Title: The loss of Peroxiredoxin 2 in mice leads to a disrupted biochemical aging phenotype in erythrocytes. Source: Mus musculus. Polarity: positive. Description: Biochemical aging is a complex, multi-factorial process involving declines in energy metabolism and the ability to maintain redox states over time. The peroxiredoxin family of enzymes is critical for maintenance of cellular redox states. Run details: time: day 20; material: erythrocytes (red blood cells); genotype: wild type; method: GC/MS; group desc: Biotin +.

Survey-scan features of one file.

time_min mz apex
16.04 203.3 8.2e4
16.04 159.3 6.0e4
16.05 401.0 8.4e4
16.05 189.0 6.6e4
16.05 342.1 2.4e5
16.05 239.0 7.3e4
16.05 132.0 6.4e4
16.06 429.1 2.4e5
16.06 357.2 6.7e4
16.07 205.8 2.4e5
16.07 197.3 9.4e4
16.07 356.4 6.6e4
16.07 250.2 6.3e4
16.08 146.2 1.4e5
16.08 119.1 1.0e5
16.08 204.5 1.0e5
16.08 339.2 9.2e4
16.08 69.2 8.6e4
16.08 268.1 7.4e4
16.08 219.1 1.0e5
16.08 266.3 7.5e4
16.08 401.2 6.7e4
16.09 197.0 9.0e4
16.09 190.5 8.3e4
16.09 269.1 6.7e4
16.10 71.9 1.1e5
16.10 503.2 8.9e4
16.10 220.7 8.3e4
16.10 267.1 2.5e5
16.10 118.2 6.7e4
16.11 342.0 2.1e5
16.11 192.1 1.6e5
16.11 176.3 7.3e4
16.12 344.1 6.1e4
16.13 415.0 1.3e5
16.13 428.7 9.6e4
16.13 163.0 9.3e4
16.13 266.0 7.9e4
16.13 145.5 6.5e4
16.13 295.2 6.1e4
16.14 327.1 2.4e5
16.14 71.4 9.7e4
16.14 118.5 8.6e4
16.14 87.2 6.5e4
16.14 205.5 2.0e5
16.14 134.1 8.2e4
16.15 179.1 1.1e5
16.15 324.9 1.4e5
16.15 279.4 9.5e4
16.15 131.2 6.2e4
16.15 116.9 6.9e4
16.16 340.0 1.2e5
16.16 119.0 9.9e4
16.16 130.9 8.2e4
16.16 431.3 7.2e4
16.16 326.6 7.0e4
16.16 77.1 6.1e4
16.16 430.1 1.0e5
16.17 196.9 7.8e4
16.17 250.3 7.5e4
16.17 222.1 9.7e4
16.17 197.3 8.4e4
16.17 190.1 6.8e4
16.18 489.2 7.7e4
16.18 210.1 7.3e4
16.18 264.2 6.1e4
16.18 328.0 9.5e4
16.18 356.2 9.2e4
16.18 194.1 6.0e4
16.19 205.6 2.0e5
16.19 117.2 6.4e4
16.19 266.1 1.0e5
16.19 202.3 7.1e4
16.20 114.9 8.8e4
16.20 253.1 7.8e4
16.20 145.8 7.3e4
16.20 103.1 6.1e4
16.20 431.1 7.3e4
16.20 188.8 6.5e4
16.20 205.1 2.0e5
16.20 95.6 1.3e5
16.20 163.0 7.2e4
16.20 278.6 6.6e4
16.20 250.1 6.3e4
16.21 189.3 7.5e4
16.22 249.2 9.6e4
16.22 66.1 7.3e4
16.22 279.3 6.5e4
16.22 146.3 1.5e5
16.22 285.3 6.3e4
16.23 251.1 1.2e5
16.23 248.9 1.2e5
16.23 194.1 6.1e4
16.23 115.1 6.5e4
16.23 165.1 6.4e4
16.24 280.2 1.1e5
16.24 134.2 9.4e4
16.24 342.1 2.4e5
16.24 195.1 8.2e4
16.24 268.2 7.7e4
16.25 132.3 8.4e4
16.26 283.1 2.4e5
16.26 162.9 7.1e4
16.26 163.2 7.7e4
16.26 399.0 7.5e4
16.26 339.8 7.1e4
16.27 189.1 8.8e4
16.27 295.0 6.6e4
16.27 269.1 9.8e4
16.27 342.8 7.2e4
16.27 414.8 6.4e4
16.28 72.1 1.9e5
16.28 401.1 9.6e4
16.28 252.8 7.9e4
16.28 177.0 1.3e5
16.29 340.2 9.9e4
16.29 415.1 1.2e5
16.29 118.2 6.5e4
16.30 96.9 8.3e4
16.30 219.1 7.0e4
16.30 357.2 8.1e4
16.30 145.2 6.9e4
16.30 279.9 8.5e4
16.30 165.1 6.8e4
16.31 268.9 1.0e5
16.31 105.1 6.3e4
16.31 323.0 6.2e4
16.32 59.1 1.1e5
16.32 71.4 9.5e4
16.32 329.1 6.0e4
16.33 236.6 6.4e4
16.33 148.1 1.4e5
16.33 239.1 7.5e4
16.34 132.6 1.1e5
16.34 203.9 6.9e4
16.34 253.2 7.4e4
16.34 223.1 6.7e4
16.34 134.1 6.7e4
16.35 325.1 2.2e5
16.35 356.2 8.1e4
16.35 145.4 7.5e4
16.35 295.1 7.5e4
16.35 115.0 7.1e4
16.35 179.1 7.0e4
16.35 431.2 6.2e4
16.35 326.1 1.1e5
16.35 252.9 1.1e5
16.36 278.9 7.7e4
16.36 327.8 6.3e4
16.36 400.5 6.0e4
16.36 430.2 8.7e4
16.36 210.4 7.2e4
16.37 134.7 6.1e4
16.37 221.1 2.1e5
16.37 239.0 9.5e4
16.37 401.3 9.1e4
16.38 205.4 1.6e5
16.38 96.7 1.2e5
16.38 324.7 9.8e4
16.38 315.2 6.1e4
16.38 294.5 6.6e4
16.38 428.7 1.5e5
16.38 204.6 1.3e5
16.38 197.2 1.2e5
16.38 430.9 6.6e4
16.39 133.0 2.2e5
16.39 149.4 6.3e4
16.39 309.6 1.1e5
16.39 266.2 8.8e4
16.39 69.1 8.0e4
16.39 284.0 6.7e4
16.39 143.0 6.0e4
16.40 310.4 1.1e5
16.40 328.0 9.7e4
16.40 279.3 8.3e4
16.40 309.9 6.1e4
16.40 129.1 2.4e5
16.40 95.1 8.1e4
16.40 57.1 7.6e4
16.40 55.2 1.1e5
16.40 357.2 6.6e4
16.40 77.1 6.4e4
16.41 163.1 8.9e4
16.41 401.1 6.9e4
16.41 194.2 9.6e4
16.41 431.3 8.9e4
16.41 255.0 6.3e4
16.41 339.4 6.1e4
16.42 71.5 8.4e4
16.42 189.1 7.5e4
16.42 222.2 7.4e4
16.42 190.1 7.2e4
16.42 78.2 5.9e4
16.43 324.5 1.1e5
16.43 398.9 7.7e4
16.43 176.1 6.8e4
16.43 133.2 1.8e5
16.43 205.0 1.4e5
16.43 190.3 1.0e5
16.43 329.0 8.0e4
16.43 253.2 6.8e4
16.43 163.0 6.6e4
16.44 268.0 8.1e4
16.44 121.1 7.6e4
16.44 77.2 6.9e4
16.44 249.1 1.4e5
16.44 399.0 6.6e4
16.45 355.1 1.9e5
16.45 211.2 6.6e4
16.45 428.4 7.2e4
16.46 265.2 1.1e5
16.46 414.9 7.3e4
16.46 223.3 6.2e4
16.46 205.7 2.4e5
16.46 145.1 6.6e4
16.47 131.4 6.1e4
16.48 204.6 1.1e5
16.48 195.2 8.2e4
16.48 295.1 8.1e4
16.48 253.1 1.1e5
16.48 134.6 7.5e4
16.49 355.4 1.0e5
16.49 118.7 9.6e4
16.49 210.1 7.9e4
16.49 121.1 7.4e4
16.49 223.1 6.3e4
16.49 324.8 1.3e5
16.49 177.1 1.0e5
16.50 72.0 1.2e5
16.50 339.8 7.8e4
16.50 225.2 6.0e4
16.50 195.2 8.4e4
16.50 87.0 7.4e4
16.50 237.2 6.2e4
16.51 78.0 8.2e4
16.51 401.1 8.1e4
16.51 431.2 7.0e4
16.52 313.1 9.7e4
16.52 328.1 8.8e4
16.52 203.1 8.8e4
16.52 189.3 6.0e4
16.52 429.8 9.1e4
16.54 146.2 9.4e4
16.54 265.9 7.0e4
16.54 131.0 7.0e4
16.54 145.5 6.5e4
16.54 132.2 6.3e4
16.55 204.5 1.1e5
16.55 194.1 1.0e5
16.55 59.1 1.0e5
16.55 55.2 7.7e4
16.55 416.3 6.2e4
16.55 96.9 8.5e4
16.55 250.9 7.7e4
16.55 115.1 6.5e4
16.55 89.1 7.3e4
16.55 223.4 6.2e4
16.56 265.4 8.3e4
16.56 340.3 1.5e5
16.56 219.1 8.1e4
16.57 206.4 2.5e5
16.57 149.0 9.9e4
16.57 263.3 7.7e4
16.57 163.1 7.0e4
16.57 399.1 6.2e4
16.57 279.3 6.3e4
16.58 72.2 2.1e5
16.58 190.5 8.1e4
16.58 204.1 7.7e4
16.58 105.0 6.2e4
16.58 57.1 6.2e4
16.58 128.9 6.0e4
16.58 431.3 1.3e5
16.58 118.2 6.8e4
16.58 145.4 6.7e4
16.58 121.0 6.3e4
16.59 188.9 8.2e4
16.59 69.0 6.2e4
16.59 195.2 7.9e4
16.59 117.1 7.5e4
16.59 400.9 6.2e4
16.59 415.3 6.0e4
16.60 205.0 1.4e5
16.60 249.1 1.1e5
16.60 165.1 6.8e4
16.60 77.0 6.6e4
16.62 204.6 1.4e5
16.62 416.2 7.6e4
16.62 178.4 6.4e4
16.62 196.7 6.2e4
16.62 400.9 7.6e4
16.62 162.6 6.5e4
16.63 203.6 7.5e4
16.63 220.2 6.9e4
16.63 179.2 7.7e4
16.63 222.2 7.1e4
16.64 197.2 9.9e4
16.64 399.1 6.1e4
16.64 149.2 1.2e5
16.64 117.1 9.8e4
16.65 204.2 1.2e5
16.65 71.8 6.0e4
16.65 210.3 7.4e4
16.65 312.2 6.3e4
16.65 239.1 6.2e4
16.66 344.1 6.1e4
16.66 266.1 1.2e5
16.67 223.1 8.9e4
16.67 189.1 7.8e4
16.67 324.4 6.9e4
16.67 119.1 1.3e5
16.68 177.0 1.2e5
16.68 431.2 8.0e4
16.68 131.2 7.8e4
16.68 401.0 7.2e4
16.68 220.2 7.1e4
16.68 339.0 6.7e4
16.68 383.0 6.3e4
16.68 340.3 1.3e5
16.68 71.1 7.1e4
16.69 429.1 2.0e5
16.70 72.2 2.4e5
16.70 295.1 1.1e5
16.70 59.1 1.0e5
16.70 130.7 8.4e4
16.70 134.0 9.2e4
16.70 102.9 8.8e4
16.70 204.6 7.8e4
16.70 210.0 6.9e4
16.71 133.2 1.8e5
16.71 327.1 1.6e5
16.71 279.8 1.2e5
16.71 268.2 8.7e4
16.71 328.9 6.3e4
16.72 205.3 1.6e5
16.72 96.9 7.6e4
16.72 253.1 1.1e5
16.72 219.3 9.6e4
16.72 194.2 7.4e4
16.72 190.3 6.6e4
16.72 163.1 6.6e4
16.73 205.0 1.5e5
16.73 210.2 7.1e4
16.73 355.2 2.0e5
16.73 130.9 6.5e4
16.74 71.7 9.3e4
16.74 280.5 1.7e5
16.74 135.1 1.7e5
16.74 266.2 8.2e4
16.74 78.2 8.1e4
16.74 195.0 6.9e4
16.75 326.8 2.0e5
16.75 324.6 9.4e4
16.75 197.1 1.5e5
16.75 328.2 7.0e4
16.75 239.1 6.4e4
16.76 249.0 1.3e5
16.76 325.7 9.9e4
16.76 294.9 6.7e4
16.76 220.7 1.1e5
16.76 145.1 6.7e4
16.77 416.2 6.8e4
16.77 279.4 6.0e4
16.77 119.0 1.2e5
16.77 162.9 7.9e4
16.77 95.4 6.9e4
16.77 327.7 6.5e4
16.77 238.8 6.4e4
16.78 415.1 1.5e5
16.78 383.1 6.0e4
16.78 266.7 1.4e5
16.79 204.5 1.2e5
16.79 210.2 1.1e5
16.79 326.1 1.3e5
16.79 355.1 2.4e5
16.79 203.7 6.0e4
16.80 340.3 1.5e5
16.81 131.1 1.1e5
16.81 356.4 7.1e4
16.81 194.6 6.8e4
16.81 265.1 2.0e5
16.81 253.1 1.2e5
16.81 55.1 1.1e5
16.81 266.1 6.3e4
16.82 135.1 1.6e5
16.82 204.4 8.8e4
16.82 222.2 7.4e4
16.82 328.0 7.2e4
16.82 489.0 6.7e4
16.82 205.0 1.4e5
16.82 279.9 8.9e4
16.82 81.1 6.9e4
16.82 344.1 6.6e4
16.82 429.3 1.6e5
16.82 223.0 6.3e4
16.83 430.1 1.2e5
16.83 194.1 1.0e5
16.83 71.7 9.4e4
16.83 97.2 8.5e4
16.83 77.1 7.1e4
